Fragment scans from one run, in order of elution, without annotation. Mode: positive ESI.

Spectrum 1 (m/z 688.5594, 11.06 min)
89.0627	24
117.0925	13
119.0973	9
143.0896	10
161.0460	11
190.9263	13
227.9511	9
241.1976	10
331.3020	38
333.3047	11
338.3500	12
348.8072	11
353.2894	9
385.2357	14
421.2513	14
514.4053	18
522.9112	10
523.4108	100
523.9163	44
524.4114	38
524.9136	11
525.4072	21

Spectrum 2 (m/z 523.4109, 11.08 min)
123.0447	6
169.0266	8
190.9277	7
190.9828	7
218.9334	11
226.9453	9
271.1309	16
299.0247	8
331.3022	21
332.3098	8
367.2746	23
367.7548	7
394.2545	8
410.2716	7
439.3123	13
440.3216	15
507.4175	100
508.4199	39
509.4080	17
510.3961	9
521.3073	34
523.4100	24

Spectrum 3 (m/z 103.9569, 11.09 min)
93.0006	62
95.0530	40
101.0034	51
103.9587	100

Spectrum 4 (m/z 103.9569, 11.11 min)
88.0050	77
96.0079	58
98.9528	19
103.9561	100

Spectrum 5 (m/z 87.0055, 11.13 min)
82.9979	13
87.0053	100

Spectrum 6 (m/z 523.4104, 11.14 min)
148.9366	6
186.9489	9
190.9276	6
194.9965	8
218.9359	6
224.9291	6
226.9501	7
271.1285	17
331.2976	18
331.7080	6
332.3061	12
367.2635	13
400.2617	7
403.2397	7
439.2455	6
439.3199	12
507.4158	100
508.4172	44
509.4039	28
510.4002	11
521.3117	18
523.4091	27

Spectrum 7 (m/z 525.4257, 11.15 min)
171.0135	5
187.0407	4
235.1347	5
265.1482	4
271.1273	7
325.1899	5
331.3010	17
332.3115	7
349.3135	7
367.7646	7
368.2706	11
423.3228	4
439.3162	8
507.4157	61
508.4173	25
509.4148	12
510.4015	6
522.3068	9
522.5978	13
523.4081	25
523.9136	25
525.4268	100

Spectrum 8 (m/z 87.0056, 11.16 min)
78.0004	24
79.9437	7
81.9392	4
82.9987	3
83.9991	5
87.0061	100

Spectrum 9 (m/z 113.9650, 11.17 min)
80.9975	2
81.0450	1
81.9960	2
83.0611	3
86.9966	2
90.0007	3
90.9495	30
91.0026	17
91.9488	2
94.0052	2
94.8998	2
99.0065	5
99.0228	2
100.0086	2
100.9427	6
101.0043	3
102.8936	2
103.0100	2
108.9611	4
109.0116	3
112.0158	2
113.9651	100

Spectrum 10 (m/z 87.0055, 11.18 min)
77.9984	22
87.0040	100

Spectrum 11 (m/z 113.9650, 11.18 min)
81.9956	2
82.9997	3
83.0617	2
86.9953	2
88.9528	2
90.0054	2
90.9492	40
91.0024	11
91.9446	1
92.0007	3
94.0094	2
95.0096	1
97.0635	3
99.0087	5
100.9437	13
102.0082	3
102.9551	2
104.9522	2
108.0113	6
108.9594	5
113.9647	100

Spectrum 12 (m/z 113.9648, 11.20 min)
75.9458	1
80.9978	2
83.0654	2
89.0004	2
90.0027	7
90.9492	19
91.0027	4
91.9541	2
92.0003	6
93.9586	2
96.0139	2
99.0061	6
100.0077	7
100.8632	1
100.9452	8
101.0099	2
104.0081	2
108.0120	2
108.9600	3
113.9651	100

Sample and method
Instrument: maXis 4G
Run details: run type: blank
Project: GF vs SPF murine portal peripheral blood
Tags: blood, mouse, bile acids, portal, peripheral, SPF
